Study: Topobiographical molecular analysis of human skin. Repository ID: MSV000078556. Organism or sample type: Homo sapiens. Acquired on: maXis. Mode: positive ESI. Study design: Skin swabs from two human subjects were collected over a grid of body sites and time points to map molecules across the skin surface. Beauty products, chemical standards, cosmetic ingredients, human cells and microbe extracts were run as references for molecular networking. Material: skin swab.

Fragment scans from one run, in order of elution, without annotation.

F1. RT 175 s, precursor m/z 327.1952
163.133 | 100; 137.059 | 43; 107.071 | 34; 163.074 | 31; 133.064 | 26; 295.133 | 21; 164.135 | 13; 122.036 | 12; 138.062 | 9; 94.043 | 7

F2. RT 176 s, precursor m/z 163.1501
107.070 | 100; 105.033 | 27; 101.097 | 23; 151.069 | 13; 89.059 | 11; 137.042 | 9; 119.055 | 7; 153.062 | 7; 133.064 | 7; 110.049 | 7

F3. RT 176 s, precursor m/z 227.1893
209.152 | 100; 109.101 | 66; 151.111 | 55; 127.112 | 46; 191.142 | 32; 149.132 | 28; 123.080 | 25; 125.096 | 20; 133.101 | 20; 169.122 | 16

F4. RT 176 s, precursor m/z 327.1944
163.132 | 100; 107.071 | 31; 137.060 | 28; 164.136 | 25; 163.074 | 21; 325.200 | 19; 283.220 | 18; 266.152 | 17; 295.132 | 15; 135.079 | 15

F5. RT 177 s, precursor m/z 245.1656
171.101 | 100; 189.111 | 91; 125.096 | 79; 227.129 | 69; 153.090 | 30; 97.102 | 25; 172.106 | 14; 126.099 | 14; 143.107 | 14; 228.132 | 12

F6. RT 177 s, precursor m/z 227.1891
209.153 | 100; 151.111 | 51; 173.133 | 34; 123.079 | 33; 109.101 | 29; 127.111 | 24; 191.143 | 22; 210.153 | 20; 158.997 | 20; 125.095 | 18

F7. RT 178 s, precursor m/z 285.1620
205.121 | 100; 191.144 | 73; 229.155 | 73; 148.119 | 58; 226.126 | 58; 113.060 | 56; 133.036 | 56; 136.129 | 56; 185.062 | 54; 219.087 | 54

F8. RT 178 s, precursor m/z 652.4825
337.104 | 100; 338.108 | 33; 635.382 | 28; 636.383 | 16; 337.165 | 13; 309.166 | 11; 335.150 | 10; 339.103 | 9; 207.100 | 9; 637.375 | 9

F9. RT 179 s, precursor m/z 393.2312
165.056 | 100; 264.139 | 95; 233.078 | 78; 370.769 | 71; 202.102 | 66; 208.138 | 66; 125.102 | 63; 137.063 | 61; 377.306 | 61; 378.330 | 61

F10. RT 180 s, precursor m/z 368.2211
236.140 | 100; 218.130 | 35; 366.139 | 21; 237.140 | 20; 148.051 | 13; 366.190 | 7; 185.116 | 6; 209.152 | 6; 133.102 | 6; 219.133 | 5

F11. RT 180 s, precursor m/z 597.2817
265.108 | 100; 205.085 | 37; 235.096 | 37; 401.159 | 25; 402.165 | 24; 167.070 | 21; 266.108 | 18; 217.085 | 17; 181.049 | 16; 173.057 | 13

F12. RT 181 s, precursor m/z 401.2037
217.084 | 100; 383.148 | 89; 167.070 | 73; 330.108 | 57; 331.117 | 54; 351.122 | 54; 247.093 | 52; 384.152 | 27; 272.152 | 27; 205.085 | 26

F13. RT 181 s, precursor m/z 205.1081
173.059 | 100; 145.064 | 52; 190.062 | 41; 115.055 | 30; 117.069 | 22; 102.046 | 18; 174.058 | 17; 155.059 | 13; 119.049 | 13; 147.043 | 12

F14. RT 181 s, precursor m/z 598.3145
265.107 | 100; 401.157 | 49; 205.086 | 32; 235.098 | 29; 217.086 | 27; 266.110 | 17; 173.058 | 16; 180.085 | 16; 402.158 | 16; 190.060 | 15

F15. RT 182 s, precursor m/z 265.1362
173.059 | 100; 205.086 | 97; 190.061 | 56; 115.053 | 45; 217.085 | 44; 209.115 | 42; 263.123 | 33; 203.071 | 24; 128.059 | 21; 174.060 | 19

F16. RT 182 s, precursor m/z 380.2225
248.140 | 100; 249.140 | 13; 149.061 | 12; 189.113 | 11; 121.063 | 11; 150.065 | 10; 171.101 | 9; 151.071 | 6; 190.112 | 6; 217.087 | 6

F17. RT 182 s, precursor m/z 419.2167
205.086 | 100; 217.086 | 62; 265.108 | 59; 173.059 | 43; 235.097 | 42; 401.165 | 42; 167.070 | 33; 303.099 | 33; 203.068 | 33; 247.095 | 32

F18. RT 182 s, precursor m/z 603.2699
415.164 | 100; 227.058 | 40; 245.069 | 38; 416.167 | 26; 209.049 | 22; 263.080 | 18; 433.172 | 11; 265.105 | 10; 246.069 | 10; 153.023 | 8

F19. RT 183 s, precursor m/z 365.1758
243.099 | 100; 167.070 | 87; 132.029 | 63; 206.047 | 61; 349.200 | 61; 258.064 | 57; 99.045 | 54; 141.096 | 54; 175.055 | 54; 195.100 | 54

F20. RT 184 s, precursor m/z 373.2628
211.169 | 100; 193.159 | 45; 135.116 | 29; 109.101 | 18; 212.173 | 16; 119.085 | 14; 175.149 | 11; 137.098 | 10; 194.164 | 10; 179.069 | 9

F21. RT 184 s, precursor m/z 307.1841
143.093 | 100; 289.138 | 67; 291.179 | 55; 135.059 | 53; 146.154 | 53; 227.066 | 53; 128.066 | 51; 278.076 | 51; 135.083 | 49; 211.104 | 49

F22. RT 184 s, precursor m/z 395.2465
393.187 | 100; 393.218 | 77; 273.083 | 68; 191.072 | 59; 178.058 | 52; 250.150 | 52; 185.061 | 50; 263.080 | 50; 148.984 | 48; 271.050 | 46

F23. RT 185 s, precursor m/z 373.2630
211.169 | 100; 193.157 | 32; 109.101 | 22; 175.148 | 18; 135.116 | 14; 212.173 | 12; 151.111 | 8; 137.097 | 7; 194.161 | 7; 166.092 | 7

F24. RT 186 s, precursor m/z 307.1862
305.139 | 100; 283.074 | 61; 245.811 | 59; 133.033 | 53; 247.078 | 49; 229.155 | 47; 103.052 | 45; 171.035 | 45; 203.089 | 45; 239.108 | 45

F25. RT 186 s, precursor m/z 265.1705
209.117 | 100; 249.147 | 78; 263.126 | 76; 173.095 | 49; 231.138 | 45; 149.096 | 31; 173.116 | 30; 249.103 | 29; 139.108 | 28; 207.135 | 27

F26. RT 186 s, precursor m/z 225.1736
207.137 | 100; 137.097 | 32; 123.081 | 19; 165.126 | 13; 162.136 | 10; 173.130 | 10; 189.128 | 9; 135.081 | 9; 191.108 | 8; 208.142 | 8

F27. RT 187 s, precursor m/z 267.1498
265.141 | 100; 209.119 | 31; 125.058 | 11; 121.062 | 10; 249.148 | 10; 210.117 | 10; 231.133 | 9; 213.078 | 8; 213.136 | 8; 119.090 | 8

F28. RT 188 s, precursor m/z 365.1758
363.177 | 100; 244.100 | 72; 167.078 | 62; 248.147 | 62; 275.176 | 60; 196.879 | 56; 327.234 | 54; 143.093 | 52; 223.092 | 52; 328.228 | 52

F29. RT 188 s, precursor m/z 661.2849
181.050 | 100; 177.055 | 44; 301.105 | 26; 319.112 | 26; 343.100 | 21; 182.051 | 19; 403.138 | 13; 151.039 | 13; 273.114 | 12; 347.145 | 11

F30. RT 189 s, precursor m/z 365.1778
248.138 | 100; 249.138 | 36; 167.069 | 33; 363.169 | 33; 301.105 | 27; 227.083 | 20; 105.895 | 19; 211.103 | 19; 228.076 | 19; 265.144 | 19
